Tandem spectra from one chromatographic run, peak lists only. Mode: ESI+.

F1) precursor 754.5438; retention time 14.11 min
95.0462 : 8; 125.0002 : 8; 137.0574 : 11; 161.1276 : 8; 167.0490 : 9; 184.0739 : 100; 185.0758 : 8; 224.9413 : 9; 233.0109 : 8; 235.0944 : 8; 236.2440 : 13; 261.1117 : 9; 273.9148 : 8; 283.0312 : 8; 288.1234 : 8; 293.1750 : 10; 309.1740 : 9; 313.1236 : 8; 331.3149 : 8; 353.1422 : 8; 392.2794 : 8; 409.1480 : 15; 417.1313 : 7; 422.2477 : 7; 455.3347 : 7; 461.2346 : 8; 461.4317 : 7; 482.4525 : 7; 587.4589 : 10; 588.8782 : 9; 669.4724 : 11; 672.3419 : 8; 709.2073 : 8; 739.6489 : 11; 752.7994 : 9; 754.5361 : 24

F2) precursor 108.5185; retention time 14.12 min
78.9981 : 98; 80.0618 : 29; 97.0045 : 83; 98.9525 : 69; 100.0170 : 100; 106.0117 : 95

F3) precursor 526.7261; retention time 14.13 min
81.0683 : 8; 91.0568 : 12; 112.0677 : 10; 113.0601 : 8; 123.0443 : 7; 137.0595 : 7; 139.0781 : 9; 165.0875 : 9; 172.9739 : 12; 177.0519 : 8; 185.1313 : 11; 188.9698 : 8; 190.9025 : 100; 193.2193 : 9; 205.0542 : 7; 205.0834 : 8; 208.0283 : 9; 209.9120 : 9; 227.0818 : 7; 235.1260 : 7; 248.1590 : 7; 253.1096 : 7; 263.0732 : 8; 282.9411 : 8; 285.8329 : 12; 323.1440 : 10; 355.9252 : 7; 357.1646 : 9; 394.0697 : 11; 400.0548 : 9; 439.1706 : 7; 442.7344 : 9; 457.7343 : 7; 523.3031 : 8; 523.4043 : 10; 524.2844 : 8

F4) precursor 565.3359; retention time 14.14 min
85.0840 : 2; 123.0425 : 2; 123.0821 : 3; 137.0545 : 2; 143.0155 : 2; 160.1029 : 2; 175.1479 : 2; 186.9030 : 2; 209.0823 : 1; 214.0872 : 1; 214.8979 : 2; 223.1449 : 2; 233.9002 : 1; 240.0301 : 2; 241.0740 : 2; 242.8469 : 2; 268.1293 : 2; 281.2953 : 2; 282.2820 : 17; 283.2827 : 4; 288.2258 : 2; 299.3131 : 8; 300.3099 : 2; 309.1254 : 2; 309.3247 : 2; 310.3112 : 15; 311.3159 : 8; 327.3427 : 3; 336.9648 : 2; 453.2177 : 2; 505.2324 : 2; 524.6194 : 2; 542.8144 : 2; 563.2695 : 4; 563.3237 : 2; 565.3365 : 100

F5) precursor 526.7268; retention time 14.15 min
80.9488 : 12; 104.9930 : 12; 137.0568 : 10; 175.8613 : 16; 179.0101 : 16; 181.1078 : 14; 190.9026 : 100; 191.9007 : 11; 192.8940 : 18; 196.8688 : 11; 206.8999 : 11; 208.9130 : 26; 232.9855 : 11; 234.1300 : 14; 240.9477 : 11; 251.1503 : 12; 252.9165 : 12; 253.1253 : 12; 267.1236 : 14; 271.1064 : 16; 289.2090 : 11; 291.8250 : 14; 293.2098 : 14; 321.7751 : 11; 325.1811 : 16; 349.2018 : 12; 357.1594 : 17; 359.1541 : 19; 378.7114 : 13; 400.1113 : 12; 419.4035 : 11; 435.7115 : 11; 444.7137 : 12; 478.6891 : 11; 480.7227 : 13; 523.2997 : 11

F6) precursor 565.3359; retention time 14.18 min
113.0619 : 1; 119.0798 : 1; 123.0431 : 1; 156.9800 : 1; 171.0611 : 1; 181.0828 : 2; 197.0885 : 1; 206.8759 : 1; 216.8903 : 1; 219.1324 : 1; 246.0761 : 1; 281.2984 : 4; 282.2816 : 7; 283.2795 : 2; 298.2653 : 1; 299.3099 : 3; 300.3074 : 3; 309.3278 : 3; 310.3152 : 9; 311.3156 : 3; 327.3437 : 1; 328.3347 : 2; 375.1884 : 1; 383.0818 : 1; 390.7857 : 1; 399.2562 : 2; 417.2116 : 2; 435.1677 : 1; 462.3345 : 1; 478.6900 : 1; 479.9657 : 1; 501.8625 : 1; 519.3725 : 1; 524.4249 : 1; 563.2710 : 2; 565.3358 : 100

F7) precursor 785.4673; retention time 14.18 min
95.0885 : 6; 124.0464 : 4; 163.0139 : 5; 167.0606 : 5; 184.0745 : 100; 186.0764 : 5; 190.8992 : 7; 191.9055 : 7; 196.8653 : 5; 198.0891 : 5; 209.0131 : 5; 213.9572 : 4; 216.0649 : 5; 232.1916 : 5; 236.2401 : 11; 237.2339 : 6; 251.0884 : 5; 271.0851 : 5; 293.1587 : 4; 330.1493 : 6; 443.1622 : 5; 448.0450 : 6; 453.0401 : 5; 589.2681 : 5; 604.6015 : 4; 606.1060 : 5; 613.4809 : 13; 614.4752 : 7; 706.6974 : 4; 709.7198 : 7; 723.0513 : 6; 764.6355 : 10; 781.5540 : 10; 782.5680 : 11; 783.5690 : 5; 785.4754 : 56

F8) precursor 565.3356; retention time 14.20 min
163.9086 : 2; 165.0502 : 2; 190.9002 : 4; 207.1347 : 2; 209.0779 : 2; 209.1306 : 2; 210.0899 : 2; 237.1142 : 5; 247.2385 : 2; 251.1238 : 2; 251.8844 : 2; 252.1290 : 2; 262.2263 : 2; 264.2624 : 2; 281.0954 : 2; 281.2946 : 4; 282.2793 : 14; 283.2786 : 5; 299.3026 : 3; 309.3294 : 5; 310.3143 : 11; 311.3140 : 6; 321.1265 : 2; 327.3410 : 6; 339.1544 : 2; 399.1064 : 2; 464.9625 : 2; 477.6812 : 2; 503.3305 : 2; 542.9796 : 2; 545.5113 : 2; 562.3544 : 2; 563.2656 : 4; 563.3167 : 2; 563.3596 : 2; 565.3323 : 100

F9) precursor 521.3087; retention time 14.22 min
81.0721 : 2; 99.1187 : 2; 123.0429 : 2; 126.9857 : 2; 132.9213 : 2; 163.0868 : 2; 168.0615 : 2; 184.0683 : 2; 188.8998 : 2; 199.0573 : 3; 208.0649 : 3; 224.0632 : 3; 225.0576 : 2; 227.0386 : 2; 227.0941 : 2; 233.0070 : 2; 248.8603 : 2; 268.0264 : 2; 271.1108 : 2; 299.0641 : 11; 300.0617 : 3; 305.1932 : 2; 310.1302 : 2; 318.0669 : 3; 318.9930 : 2; 356.3796 : 2; 357.1604 : 3; 357.2124 : 2; 391.1878 : 2; 405.2281 : 2; 409.1758 : 2; 462.4181 : 2; 466.6666 : 2; 475.2860 : 2; 519.1410 : 2; 521.3090 : 100

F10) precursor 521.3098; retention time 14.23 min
115.0763 : 4; 147.0669 : 2; 155.0331 : 2; 161.1432 : 2; 168.9241 : 3; 187.0569 : 2; 189.0068 : 2; 190.9066 : 6; 202.0501 : 2; 206.8941 : 2; 207.0316 : 2; 208.9107 : 4; 215.0251 : 2; 223.0639 : 8; 225.0460 : 3; 230.0439 : 2; 239.0971 : 3; 266.0159 : 2; 268.9824 : 2; 272.1279 : 2; 296.2360 : 2; 297.0859 : 3; 298.9180 : 2; 299.0743 : 4; 300.0615 : 2; 305.1401 : 2; 320.0015 : 2; 349.1766 : 2; 349.2767 : 2; 391.1704 : 3; 393.2019 : 2; 418.0364 : 2; 512.4749 : 2; 518.3602 : 3; 519.2418 : 2; 521.3096 : 100

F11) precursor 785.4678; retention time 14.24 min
107.0851 : 5; 131.0743 : 4; 137.1093 : 5; 157.0858 : 4; 181.9564 : 4; 184.0737 : 100; 185.0789 : 18; 190.9023 : 8; 192.0722 : 4; 192.1198 : 4; 199.8299 : 4; 218.8766 : 4; 234.2242 : 4; 235.0309 : 5; 238.2519 : 4; 245.0638 : 5; 250.2625 : 8; 262.2527 : 12; 287.1065 : 6; 309.0687 : 4; 346.0479 : 6; 371.1023 : 6; 398.9196 : 5; 600.5390 : 5; 602.5858 : 13; 613.4877 : 8; 764.5825 : 4; 764.6384 : 15; 765.6321 : 5; 766.6417 : 10; 766.8716 : 4; 781.5218 : 4; 781.5668 : 22; 782.5679 : 13; 783.5528 : 7; 785.4633 : 61

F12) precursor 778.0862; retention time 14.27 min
125.0002 : 3; 182.9721 : 2; 184.0746 : 91; 185.0780 : 5; 209.0793 : 2; 210.9268 : 3; 225.9303 : 5; 243.9395 : 3; 245.9359 : 4; 246.9233 : 4; 262.2508 : 3; 297.9257 : 3; 317.9417 : 4; 385.2781 : 5; 386.2766 : 2; 390.2823 : 7; 429.9504 : 2; 449.9525 : 4; 508.2820 : 3; 561.9711 : 8; 602.5883 : 4; 613.4784 : 5; 633.5458 : 3; 634.5327 : 3; 693.9932 : 100; 695.0010 : 12; 695.9982 : 6; 736.0393 : 33; 737.0518 : 14; 764.6268 : 5; 765.6320 : 3; 774.5471 : 3; 775.5302 : 4; 775.5676 : 3; 776.5404 : 5; 778.0909 : 8

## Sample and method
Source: Homo sapiens
Mass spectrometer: maXis 4G
Preparation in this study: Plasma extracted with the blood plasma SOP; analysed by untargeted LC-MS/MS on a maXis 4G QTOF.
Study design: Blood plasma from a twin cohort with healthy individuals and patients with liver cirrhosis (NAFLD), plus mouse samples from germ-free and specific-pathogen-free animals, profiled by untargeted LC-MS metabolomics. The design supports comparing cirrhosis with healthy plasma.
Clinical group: healthy
Material: blood plasma
Study: Nobel twin study blood plasma
